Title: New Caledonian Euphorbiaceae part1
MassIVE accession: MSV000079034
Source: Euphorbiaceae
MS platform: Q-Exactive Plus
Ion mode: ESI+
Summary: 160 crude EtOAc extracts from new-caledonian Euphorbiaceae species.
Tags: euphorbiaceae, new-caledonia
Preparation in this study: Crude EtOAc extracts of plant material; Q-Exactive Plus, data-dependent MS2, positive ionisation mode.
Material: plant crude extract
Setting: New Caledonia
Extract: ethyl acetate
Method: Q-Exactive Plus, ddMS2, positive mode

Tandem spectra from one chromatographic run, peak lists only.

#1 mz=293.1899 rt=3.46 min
(63.8974 : 23)
(81.0703 : 18)
(85.0652 : 22)
(105.0702 : 12)
(107.0855 : 12)
(119.0859 : 16)
(131.0852 : 10)
(155.0855 : 11)
(157.1012 : 18)
(183.1171 : 10)
(193.1013 : 11)
(195.1169 : 17)
(207.1169 : 12)
(209.1323 : 21)
(221.1323 : 15)
(223.1478 : 30)
(235.1479 : 23)
(249.1650 : 32)
(250.1709 : 60)
(251.1784 : 21)
(275.1796 : 15)
(293.1922 : 100)

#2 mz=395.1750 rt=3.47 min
(98.0967 : 100)
(99.1002 : 3)
(114.0917 : 2)
(182.1537 : 18)
(311.1169 : 54)
(312.1196 : 7)

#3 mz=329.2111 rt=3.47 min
(64.0657 : 31)
(81.0703 : 78)
(93.0702 : 30)
(95.0857 : 27)
(105.0702 : 31)
(107.0858 : 48)
(119.0858 : 41)
(131.0856 : 27)
(137.0958 : 26)
(143.0856 : 28)
(145.1012 : 47)
(151.1116 : 63)
(157.1010 : 52)
(165.0908 : 78)
(171.1168 : 33)
(183.1168 : 28)
(195.1168 : 30)
(209.1319 : 34)
(223.1474 : 38)
(251.1795 : 33)
(293.1894 : 100)
(311.2005 : 80)

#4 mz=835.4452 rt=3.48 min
(114.0919 : 2)
(327.1410 : 40)
(328.1454 : 4)
(531.2943 : 1)
(548.4434 : 1)
(779.8543 : 1)
(835.4442 : 100)

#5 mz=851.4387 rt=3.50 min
(131.9357 : 1)
(188.9645 : 1)
(289.9412 : 1)
(327.1412 : 33)
(328.1448 : 3)
(353.4333 : 1)
(547.2953 : 2)
(851.4388 : 100)

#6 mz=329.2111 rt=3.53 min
(64.0703 : 28)
(81.0704 : 25)
(93.0700 : 24)
(95.0856 : 25)
(105.0703 : 21)
(107.0858 : 34)
(119.0859 : 37)
(145.1010 : 44)
(147.1165 : 26)
(151.1117 : 64)
(157.1014 : 44)
(165.0910 : 85)
(171.1167 : 25)
(193.1225 : 21)
(195.1166 : 26)
(209.1319 : 25)
(235.1480 : 26)
(249.1636 : 21)
(250.1711 : 22)
(251.1792 : 24)
(293.1897 : 100)
(311.2000 : 77)

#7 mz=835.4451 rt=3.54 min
(327.1410 : 39)
(328.1452 : 3)
(471.2188 : 1)
(531.2912 : 1)
(770.5950 : 1)
(835.4440 : 100)

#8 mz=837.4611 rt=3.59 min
(83.0144 : 1)
(114.0914 : 4)
(302.0724 : 2)
(314.9423 : 2)
(327.1406 : 34)
(328.1451 : 3)
(348.8309 : 1)
(361.6818 : 2)
(533.3089 : 3)
(727.0665 : 2)
(837.4578 : 100)

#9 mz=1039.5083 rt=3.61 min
(85.0287 : 10)
(97.0649 : 4)
(403.1565 : 2)
(489.1934 : 39)
(490.1972 : 5)
(633.2694 : 3)
(961.4744 : 8)
(979.4857 : 100)
(980.4883 : 31)
(1039.5062 : 8)

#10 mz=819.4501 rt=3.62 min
(327.1410 : 49)
(328.1460 : 4)
(471.2216 : 1)
(515.3004 : 1)
(819.4493 : 100)

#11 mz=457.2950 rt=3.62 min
(59.0498 : 13)
(67.0548 : 11)
(69.0341 : 100)
(71.0497 : 4)
(85.0653 : 7)
(87.0445 : 6)
(95.0495 : 40)
(105.0702 : 4)
(107.0858 : 4)
(113.0599 : 80)
(114.0915 : 15)
(119.0852 : 5)
(127.0754 : 14)
(133.1010 : 5)
(135.1167 : 5)
(145.0859 : 13)
(145.1008 : 8)
(157.1007 : 6)
(175.1116 : 42)
(177.1273 : 35)
(189.1269 : 5)
(295.2051 : 15)

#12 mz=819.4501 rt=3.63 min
(327.1413 : 75)
(328.1452 : 19)
(471.2210 : 4)
(819.4496 : 100)

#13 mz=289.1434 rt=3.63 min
(69.0704 : 2)
(71.0497 : 4)
(91.0546 : 26)
(95.0494 : 5)
(97.0287 : 4)
(97.0651 : 7)
(105.0702 : 100)
(106.0735 : 6)
(113.0599 : 5)
(123.0442 : 3)
(129.0699 : 5)
(133.0648 : 11)
(139.0753 : 6)
(147.0805 : 4)
(175.0753 : 54)
(176.0786 : 5)
(253.1220 : 4)

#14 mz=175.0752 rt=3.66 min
(69.0340 : 5)
(91.0545 : 100)
(92.0578 : 5)
(97.0285 : 13)
(105.0700 : 70)
(106.0733 : 4)
(119.0855 : 3)
(129.0697 : 33)
(130.0729 : 2)
(131.0854 : 3)
(133.0645 : 3)
(147.0801 : 9)
(157.0644 : 4)
(175.0750 : 38)

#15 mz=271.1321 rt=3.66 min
(79.0547 : 3)
(91.0545 : 28)
(93.0701 : 2)
(95.0494 : 5)
(97.0650 : 12)
(105.0700 : 100)
(106.0733 : 6)
(121.0647 : 4)
(123.0440 : 10)
(125.0597 : 2)
(129.0697 : 3)
(133.0646 : 7)
(139.0751 : 10)
(162.0671 : 5)
(175.0750 : 18)
(193.0857 : 3)
(227.1061 : 6)
(253.1217 : 21)
(254.1251 : 3)
(271.1323 : 9)

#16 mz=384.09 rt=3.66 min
(91.0541 : 3)
(105.0701 : 14)
(114.0915 : 3)
(187.0049 : 7)
(204.9941 : 2)
(207.0101 : 3)
(221.0255 : 5)
(223.0057 : 3)
(247.0048 : 6)
(249.0213 : 4)
(251.0518 : 5)
(265.0157 : 5)
(273.0576 : 5)
(279.0466 : 3)
(301.0518 : 6)
(307.0400 : 3)
(325.0502 : 5)
(342.0662 : 2)
(343.0625 : 100)
(344.0657 : 14)

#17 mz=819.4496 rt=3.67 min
(104.9946 : 1)
(180.0763 : 1)
(327.1416 : 49)
(327.1789 : 3)
(328.1455 : 2)
(386.1677 : 1)
(603.4150 : 2)
(603.9165 : 3)
(619.6392 : 2)
(819.4502 : 100)

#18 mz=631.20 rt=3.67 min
(124.0396 : 2)
(207.0106 : 3)
(221.0254 : 6)
(251.0517 : 7)
(279.0463 : 9)
(281.0624 : 11)
(299.0732 : 3)
(301.0518 : 2)
(317.0830 : 5)
(325.0512 : 9)
(342.0639 : 3)
(343.0625 : 100)
(344.0654 : 21)
(361.0721 : 6)
(369.0781 : 9)
(370.0818 : 3)
(543.1465 : 10)
(544.1497 : 9)

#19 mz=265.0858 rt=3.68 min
(91.0546 : 66)
(92.0579 : 4)
(115.0544 : 7)
(121.0285 : 3)
(131.0491 : 9)
(159.0439 : 8)
(181.1010 : 4)
(191.0853 : 4)
(195.0803 : 2)
(209.0960 : 24)
(210.0993 : 3)
(219.0802 : 12)
(237.0908 : 100)
(238.0941 : 12)
(247.0749 : 3)
(265.0857 : 2)

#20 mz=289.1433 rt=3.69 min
(69.0704 : 2)
(71.0497 : 3)
(91.0546 : 23)
(95.0495 : 5)
(97.0290 : 3)
(97.0651 : 7)
(105.0702 : 100)
(106.0735 : 5)
(113.0600 : 6)
(123.0443 : 3)
(129.0700 : 5)
(133.0648 : 13)
(139.0752 : 7)
(147.0805 : 3)
(175.0754 : 56)
(176.0786 : 3)
(253.1225 : 3)

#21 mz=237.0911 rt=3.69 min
(91.0547 : 100)
(92.0579 : 6)
(115.0544 : 9)
(121.0285 : 2)
(131.0492 : 11)
(159.0439 : 6)
(181.1012 : 4)
(191.0854 : 5)
(194.0727 : 3)
(195.0803 : 3)
(209.0961 : 26)
(210.0993 : 3)
(213.9228 : 3)
(219.0803 : 13)
(237.0910 : 80)

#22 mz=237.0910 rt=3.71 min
(91.0547 : 100)
(92.0580 : 12)
(107.0494 : 2)
(115.0544 : 11)
(121.0285 : 2)
(131.0492 : 12)
(132.0526 : 2)
(159.0440 : 6)
(181.1012 : 5)
(191.0855 : 6)
(194.0728 : 3)
(195.0799 : 2)
(209.0961 : 23)
(210.0994 : 6)
(219.0804 : 11)
(220.0841 : 4)
(237.0910 : 65)

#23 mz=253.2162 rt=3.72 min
(55.0550 : 39)
(67.0548 : 50)
(69.0705 : 100)
(79.0548 : 22)
(81.0704 : 87)
(83.0860 : 76)
(91.0547 : 43)
(93.0702 : 33)
(95.0859 : 79)
(97.1016 : 60)
(105.0702 : 25)
(107.0858 : 51)
(109.1013 : 48)
(111.1170 : 19)
(119.0858 : 30)
(121.1013 : 43)
(123.1170 : 22)
(133.1012 : 34)
(135.1169 : 54)
(147.1170 : 31)
(161.1327 : 25)
(217.1954 : 19)

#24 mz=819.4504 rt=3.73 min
(86.0910 : 1)
(162.0892 : 1)
(297.1313 : 2)
(327.1412 : 57)
(328.1459 : 3)
(819.4503 : 100)

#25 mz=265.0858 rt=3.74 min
(91.0546 : 69)
(92.0577 : 4)
(105.0337 : 2)
(115.0544 : 7)
(121.0286 : 3)
(131.0492 : 10)
(159.0439 : 7)
(181.1012 : 3)
(191.0854 : 4)
(195.0805 : 2)
(209.0960 : 23)
(210.0997 : 3)
(219.0802 : 12)
(237.0908 : 100)
(238.0943 : 13)
(247.0739 : 4)
(265.0851 : 2)

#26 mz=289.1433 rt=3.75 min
(69.0704 : 2)
(71.0496 : 5)
(91.0546 : 28)
(95.0494 : 6)
(97.0288 : 4)
(97.0652 : 9)
(105.0701 : 100)
(106.0735 : 7)
(113.0599 : 6)
(123.0443 : 4)
(129.0700 : 5)
(131.0492 : 2)
(133.0648 : 11)
(139.0752 : 7)
(147.0802 : 4)
(175.0752 : 55)
(176.0788 : 5)
(253.1215 : 4)

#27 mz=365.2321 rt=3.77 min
(57.0341 : 66)
(67.0548 : 41)
(79.0547 : 31)
(81.0703 : 61)
(91.0546 : 52)
(93.0702 : 48)
(95.0859 : 33)
(105.0702 : 37)
(107.0856 : 39)
(109.0650 : 57)
(117.0705 : 39)
(119.0856 : 69)
(131.0855 : 62)
(133.1010 : 30)
(135.0802 : 57)
(143.0854 : 40)
(145.1009 : 57)
(147.0804 : 73)
(157.1012 : 36)
(161.0960 : 49)
(273.1849 : 59)
(365.2303 : 100)

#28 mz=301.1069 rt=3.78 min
(65.0393 : 3)
(65.9622 : 10)
(67.0548 : 41)
(69.0342 : 11)
(81.0704 : 6)
(93.0337 : 18)
(95.0495 : 87)
(97.0287 : 100)
(105.0702 : 5)
(111.0444 : 14)
(117.0699 : 98)
(118.0740 : 3)
(121.0286 : 5)
(131.0489 : 24)
(139.0391 : 10)
(145.0646 : 21)
(157.0493 : 3)
(163.0750 : 43)
(164.0788 : 4)
(171.1171 : 3)
(173.1327 : 4)
(224.8977 : 3)

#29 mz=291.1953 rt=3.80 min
(81.0704 : 15)
(93.0701 : 11)
(95.0857 : 10)
(105.0701 : 26)
(106.0731 : 12)
(107.0854 : 13)
(109.0650 : 17)
(111.0806 : 33)
(119.0852 : 11)
(121.1008 : 14)
(123.0804 : 16)
(133.1011 : 12)
(135.0802 : 16)
(145.1012 : 19)
(147.0802 : 10)
(149.0961 : 15)
(151.0751 : 100)
(161.0957 : 10)
(189.1272 : 28)
(207.1376 : 61)
(233.1530 : 11)
(291.1956 : 15)

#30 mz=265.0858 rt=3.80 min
(91.0545 : 69)
(92.0578 : 4)
(115.0543 : 7)
(121.0283 : 3)
(131.0493 : 9)
(159.0435 : 9)
(181.1012 : 4)
(191.0849 : 3)
(209.0958 : 22)
(210.0993 : 3)
(219.0799 : 12)
(237.0906 : 100)
(238.0935 : 12)
(247.0757 : 3)

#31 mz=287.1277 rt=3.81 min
(71.0497 : 2)
(91.0546 : 3)
(95.0494 : 5)
(103.0545 : 3)
(105.0701 : 13)
(113.0598 : 3)
(123.0440 : 3)
(131.0491 : 83)
(132.0523 : 8)
(137.0595 : 2)
(155.0489 : 2)
(173.0595 : 100)
(174.0629 : 8)

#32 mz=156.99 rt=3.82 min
(53.9397 : 4)
(72.9376 : 4)
(73.9380 : 2)
(74.9380 : 31)
(78.9975 : 9)
(92.9483 : 10)
(97.0079 : 28)
(106.9921 : 62)
(110.0715 : 5)
(113.9636 : 4)
(114.9655 : 4)
(115.9641 : 100)
(116.9617 : 2)
(125.0025 : 97)
(126.9555 : 8)
(133.9499 : 3)
(133.9745 : 24)
(142.0773 : 3)
(144.9659 : 3)

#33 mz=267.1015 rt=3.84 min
(95.0494 : 15)
(103.0542 : 3)
(121.0283 : 11)
(131.0491 : 100)
(132.0524 : 7)
(139.0389 : 4)
(179.0852 : 2)
(183.0804 : 10)
(207.0805 : 3)
(210.0672 : 3)
(225.0908 : 19)
(226.0935 : 3)

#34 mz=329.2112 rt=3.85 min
(81.0703 : 100)
(93.0701 : 28)
(95.0858 : 22)
(105.0702 : 25)
(107.0858 : 52)
(119.0857 : 24)
(131.0855 : 21)
(143.0851 : 27)
(145.1010 : 51)
(157.1011 : 39)
(159.1166 : 25)
(169.1007 : 24)
(171.1168 : 34)
(195.1161 : 24)
(199.1480 : 21)
(209.1325 : 30)
(223.1479 : 31)
(237.1631 : 25)
(249.1629 : 20)
(251.1788 : 26)
(293.1897 : 57)
(311.2000 : 50)

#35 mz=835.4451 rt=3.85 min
(327.1411 : 38)
(328.1452 : 3)
(471.2197 : 3)
(531.2926 : 5)
(817.4305 : 6)
(818.4393 : 1)
(835.4440 : 100)

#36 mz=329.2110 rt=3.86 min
(81.0703 : 100)
(93.0702 : 22)
(105.0701 : 24)
(107.0857 : 48)
(119.0857 : 22)
(131.0854 : 20)
(137.0959 : 21)
(143.0853 : 26)
(145.1011 : 34)
(157.1010 : 32)
(159.1167 : 17)
(169.1011 : 17)
(171.1166 : 28)
(195.1166 : 19)
(199.1478 : 19)
(209.1323 : 20)
(223.1478 : 25)
(237.1640 : 24)
(251.1777 : 22)
(293.1895 : 27)
(294.1933 : 20)
(311.2001 : 23)

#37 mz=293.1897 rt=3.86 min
(71.0497 : 12)
(81.0703 : 16)
(85.0652 : 58)
(105.0701 : 15)
(107.0858 : 20)
(119.0857 : 18)
(143.0856 : 13)
(155.0853 : 13)
(157.1011 : 19)
(181.1009 : 12)
(193.1011 : 13)
(195.1169 : 20)
(207.1167 : 12)
(209.1322 : 34)
(221.1322 : 13)
(223.1480 : 70)
(235.1480 : 33)
(249.1635 : 48)
(250.1711 : 64)
(251.1784 : 26)
(275.1783 : 22)
(293.1896 : 100)

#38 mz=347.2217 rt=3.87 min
(81.0703 : 100)
(93.0703 : 25)
(105.0701 : 23)
(107.0858 : 45)
(121.1012 : 24)
(131.0856 : 27)
(137.0959 : 29)
(143.0854 : 33)
(145.1010 : 58)
(147.1166 : 22)
(157.1011 : 31)
(159.1167 : 26)
(171.1165 : 34)
(181.1218 : 22)
(183.1168 : 21)
(195.1173 : 21)
(199.1481 : 25)
(237.1637 : 47)
(251.1786 : 24)
(293.1899 : 30)
(311.2004 : 47)
(312.2029 : 21)

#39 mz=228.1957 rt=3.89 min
(55.0549 : 18)
(67.0548 : 34)
(69.0704 : 21)
(79.0546 : 6)
(81.0703 : 39)
(83.0859 : 43)
(85.0651 : 5)
(93.0702 : 11)
(95.0859 : 100)
(96.0890 : 6)
(97.0648 : 6)
(97.1014 : 22)
(105.0700 : 6)
(107.0858 : 9)
(109.1014 : 59)
(111.0805 : 5)
(119.0857 : 12)
(123.1168 : 7)
(133.1008 : 12)
(147.1168 : 7)
(151.1477 : 6)
(175.1477 : 16)

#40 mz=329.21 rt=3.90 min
(81.0703 : 100)
(85.0653 : 21)
(93.0702 : 25)
(95.0857 : 21)
(105.0700 : 21)
(107.0858 : 48)
(119.0858 : 22)
(131.0852 : 23)
(143.0854 : 25)
(145.1010 : 35)
(157.1005 : 24)
(159.1166 : 19)
(171.1164 : 34)
(199.1479 : 24)
(209.1322 : 23)
(223.1474 : 33)
(237.1631 : 20)
(249.1645 : 21)
(251.1788 : 23)
(293.1896 : 41)
(311.2005 : 41)
(329.2130 : 20)

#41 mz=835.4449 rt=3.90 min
(151.8156 : 1)
(327.1411 : 37)
(328.1457 : 2)
(332.9404 : 1)
(531.2932 : 5)
(635.8319 : 1)
(731.3072 : 1)
(817.4320 : 5)
(835.4438 : 100)

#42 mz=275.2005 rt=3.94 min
(55.0549 : 22)
(67.0548 : 16)
(69.0704 : 19)
(79.0548 : 15)
(81.0703 : 29)
(83.0860 : 17)
(91.0547 : 43)
(93.0702 : 26)
(95.0858 : 22)
(105.0701 : 90)
(107.0858 : 23)
(109.1014 : 12)
(119.0856 : 69)
(121.1011 : 14)
(131.0857 : 21)
(133.1012 : 100)
(145.1010 : 32)
(147.1167 : 95)
(159.1167 : 27)
(161.1324 : 22)
(257.1894 : 11)
(275.2007 : 92)

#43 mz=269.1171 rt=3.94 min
(69.0340 : 16)
(91.0546 : 25)
(95.0131 : 22)
(97.0287 : 42)
(103.0545 : 19)
(129.0697 : 12)
(131.0491 : 100)
(141.0697 : 47)
(155.0853 : 12)
(157.0646 : 27)
(158.0726 : 17)
(167.0855 : 10)
(169.0647 : 31)
(181.1011 : 19)
(183.0803 : 44)
(184.0873 : 10)
(195.1170 : 9)
(205.1010 : 29)
(209.0959 : 21)
(223.1114 : 12)
(233.0959 : 17)
(251.1064 : 10)

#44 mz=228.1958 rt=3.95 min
(55.0549 : 17)
(67.0548 : 27)
(69.0705 : 21)
(79.0547 : 4)
(81.0704 : 41)
(83.0859 : 38)
(85.0652 : 8)
(91.0545 : 6)
(93.0702 : 11)
(95.0858 : 100)
(97.0651 : 4)
(97.1016 : 26)
(107.0859 : 6)
(109.1014 : 63)
(111.0805 : 6)
(119.0858 : 13)
(121.1012 : 3)
(123.1168 : 8)
(133.1013 : 17)
(137.0961 : 3)
(147.1164 : 8)
(175.1477 : 19)

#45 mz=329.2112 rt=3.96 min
(81.0703 : 100)
(93.0703 : 27)
(95.0859 : 21)
(105.0701 : 30)
(107.0859 : 47)
(119.0854 : 27)
(121.1012 : 25)
(131.0857 : 25)
(143.0854 : 33)
(145.1009 : 44)
(157.1010 : 53)
(159.1167 : 24)
(171.1164 : 35)
(175.1113 : 37)
(195.1169 : 23)
(199.1481 : 24)
(223.1476 : 28)
(237.1629 : 21)
(251.1792 : 22)
(293.1894 : 43)
(311.2004 : 39)
(329.2101 : 40)

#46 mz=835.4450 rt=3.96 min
(136.9604 : 1)
(302.0777 : 1)
(327.1407 : 49)
(328.1448 : 4)
(411.2191 : 1)
(471.2198 : 2)
(508.4281 : 1)
(531.2949 : 5)
(532.2961 : 1)
(675.3690 : 1)
(817.4308 : 7)
(818.4277 : 2)
(835.4438 : 100)

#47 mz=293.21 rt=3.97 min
(67.0547 : 21)
(79.0548 : 21)
(81.0704 : 34)
(85.0653 : 59)
(93.0702 : 26)
(95.0857 : 28)
(97.1014 : 24)
(105.0699 : 31)
(107.0857 : 100)
(119.0855 : 33)
(133.1011 : 29)
(145.1010 : 21)
(147.1169 : 21)
(151.1115 : 20)
(157.1011 : 28)
(209.1326 : 32)
(223.1482 : 56)
(235.1476 : 27)
(249.1633 : 40)
(250.1710 : 51)
(251.1783 : 21)
(275.2041 : 28)

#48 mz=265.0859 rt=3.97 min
(91.0545 : 63)
(92.0577 : 3)
(115.0543 : 7)
(121.0284 : 3)
(131.0491 : 9)
(159.0438 : 7)
(181.1011 : 3)
(191.0856 : 4)
(209.0958 : 24)
(210.0988 : 3)
(219.0801 : 11)
(237.0907 : 100)
(238.0941 : 12)
(247.0745 : 3)
(265.0857 : 3)

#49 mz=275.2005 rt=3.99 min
(55.0549 : 19)
(67.0548 : 17)
(69.0704 : 18)
(79.0548 : 12)
(81.0703 : 31)
(83.0859 : 16)
(91.0546 : 34)
(93.0703 : 19)
(95.0859 : 22)
(105.0701 : 79)
(107.0857 : 20)
(109.1013 : 11)
(119.0856 : 61)
(121.1014 : 13)
(131.0857 : 22)
(133.1011 : 100)
(145.1009 : 29)
(147.1167 : 71)
(159.1167 : 20)
(161.1323 : 20)
(257.1892 : 12)
(275.2009 : 82)

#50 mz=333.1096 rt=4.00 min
(81.0705 : 3)
(95.0855 : 6)
(99.0441 : 3)
(107.0855 : 5)
(133.1007 : 4)
(161.0575 : 3)
(170.8589 : 3)
(173.1305 : 3)
(199.1516 : 3)
(206.9748 : 3)
(224.9851 : 5)
(333.1093 : 100)

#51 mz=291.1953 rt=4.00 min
(81.0703 : 13)
(83.0859 : 17)
(93.0700 : 14)
(95.0859 : 13)
(105.0697 : 11)
(107.0492 : 11)
(107.0855 : 11)
(109.0649 : 17)
(111.0806 : 42)
(119.0854 : 11)
(121.1014 : 12)
(123.0804 : 15)
(131.0851 : 10)
(133.1012 : 11)
(135.0801 : 17)
(145.1010 : 12)
(149.0960 : 13)
(151.0752 : 100)
(189.1270 : 28)
(191.1424 : 18)
(207.1375 : 66)
(233.1533 : 23)

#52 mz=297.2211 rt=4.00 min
(81.0703 : 23)
(85.0652 : 100)
(95.0858 : 28)
(133.1009 : 24)
(145.1010 : 32)
(147.1163 : 19)
(157.1009 : 50)
(159.1167 : 67)
(171.1162 : 23)
(183.1167 : 23)
(185.1323 : 20)
(195.1169 : 35)
(197.1321 : 41)
(209.1320 : 56)
(211.1477 : 23)
(223.1479 : 57)
(227.1424 : 36)
(239.1788 : 19)
(251.1795 : 38)
(269.1889 : 19)
(279.2101 : 84)
(297.2208 : 75)

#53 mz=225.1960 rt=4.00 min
(61.0403 : 10)
(83.0859 : 12)
(100.1123 : 80)
(101.1155 : 4)
(131.0491 : 2)
(143.1178 : 18)
(225.1958 : 100)

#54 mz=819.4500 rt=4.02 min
(327.1410 : 51)
(328.1457 : 3)
(471.2207 : 1)
(515.2989 : 2)
(819.4491 : 100)

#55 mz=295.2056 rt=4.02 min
(71.0498 : 13)
(81.0703 : 38)
(85.0652 : 100)
(93.0703 : 14)
(107.0859 : 14)
(119.0857 : 17)
(143.0856 : 17)
(157.1011 : 47)
(169.1013 : 12)
(171.1164 : 14)
(183.1166 : 18)
(195.1164 : 18)
(197.1324 : 13)
(209.1322 : 15)
(211.1480 : 24)
(221.1323 : 60)
(225.1636 : 28)
(229.1588 : 19)
(237.1628 : 15)
(251.1790 : 19)
(277.1944 : 31)
(295.2053 : 88)

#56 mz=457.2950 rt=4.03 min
(59.0498 : 10)
(67.0548 : 10)
(69.0340 : 100)
(71.0496 : 4)
(81.0705 : 2)
(85.0652 : 11)
(87.0444 : 5)
(95.0494 : 34)
(95.0858 : 2)
(96.0529 : 2)
(107.0857 : 6)
(113.0598 : 93)
(127.0755 : 7)
(143.0855 : 2)
(145.0858 : 13)
(157.1009 : 6)
(195.1161 : 2)
(211.1476 : 2)
(221.1323 : 2)
(251.1776 : 4)
(277.1953 : 2)
(295.2054 : 15)

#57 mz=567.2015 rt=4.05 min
(131.0491 : 100)
(132.0524 : 5)
(151.0386 : 9)
(175.0386 : 4)
(179.0332 : 3)
(193.1012 : 9)
(203.0333 : 7)
(261.0907 : 9)
(263.0693 : 11)
(283.0960 : 8)
(299.1046 : 3)
(327.1004 : 8)
(345.1111 : 5)
(413.1365 : 13)

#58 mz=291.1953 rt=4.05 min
(55.0549 : 26)
(57.0341 : 32)
(63.9952 : 20)
(67.0548 : 26)
(79.0547 : 34)
(81.0703 : 49)
(83.0860 : 22)
(91.0546 : 23)
(93.0702 : 25)
(97.1014 : 25)
(105.0701 : 30)
(107.0857 : 29)
(109.0650 : 46)
(117.0700 : 28)
(119.0856 : 52)
(131.0855 : 32)
(135.0803 : 100)
(145.1011 : 41)
(147.0803 : 48)
(149.0959 : 21)
(161.0960 : 25)
(273.1847 : 30)

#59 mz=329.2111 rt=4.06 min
(81.0703 : 100)
(93.0702 : 48)
(95.0859 : 39)
(105.0701 : 38)
(107.0858 : 66)
(119.0857 : 75)
(131.0856 : 34)
(135.0804 : 59)
(145.1011 : 58)
(151.1116 : 48)
(157.1010 : 50)
(165.0909 : 56)
(195.1169 : 36)
(203.1065 : 67)
(209.1320 : 38)
(223.1478 : 56)
(251.1786 : 37)
(293.1898 : 81)
(294.1936 : 45)
(311.2002 : 81)
(312.2038 : 50)
(329.2101 : 43)

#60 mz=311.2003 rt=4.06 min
(81.0703 : 64)
(85.0652 : 38)
(93.0702 : 38)
(105.0700 : 44)
(107.0857 : 40)
(119.0856 : 48)
(143.0854 : 41)
(145.1011 : 52)
(157.1010 : 81)
(169.1009 : 36)
(181.1008 : 38)
(183.1167 : 38)
(195.1168 : 62)
(209.1322 : 53)
(223.1479 : 88)
(235.1478 : 42)
(249.1636 : 50)
(250.1701 : 45)
(251.1784 : 61)
(293.1897 : 83)
(294.1929 : 37)
(311.2002 : 100)

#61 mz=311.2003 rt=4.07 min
(81.0703 : 40)
(93.0702 : 26)
(95.0860 : 25)
(107.0858 : 28)
(119.0857 : 30)
(131.0856 : 24)
(143.0856 : 27)
(145.1012 : 37)
(157.1010 : 52)
(169.1011 : 24)
(181.1014 : 29)
(183.1165 : 26)
(195.1167 : 39)
(209.1321 : 44)
(223.1479 : 74)
(235.1479 : 39)
(249.1636 : 50)
(250.1708 : 37)
(251.1427 : 29)
(251.1790 : 35)
(293.1899 : 91)
(311.2004 : 100)

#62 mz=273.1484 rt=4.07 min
(55.0549 : 9)
(67.0547 : 7)
(69.0706 : 8)
(79.0547 : 16)
(81.0704 : 11)
(83.0496 : 11)
(85.0652 : 8)
(87.0445 : 10)
(91.0546 : 71)
(95.0861 : 10)
(97.0651 : 30)
(105.0702 : 100)
(109.0654 : 7)
(117.0699 : 16)
(123.0806 : 9)
(129.0699 : 14)
(131.0856 : 14)
(133.0646 : 7)
(143.0854 : 32)
(145.1011 : 14)
(147.0803 : 8)
(171.0804 : 33)

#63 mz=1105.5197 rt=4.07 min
(85.0290 : 3)
(145.0266 : 2)
(405.1376 : 2)
(449.1633 : 6)
(475.1786 : 30)
(476.1841 : 2)
(619.2594 : 2)
(921.4500 : 2)
(939.4557 : 39)
(940.4566 : 8)
(965.4713 : 8)
(966.4704 : 3)
(983.4819 : 100)
(984.4851 : 26)
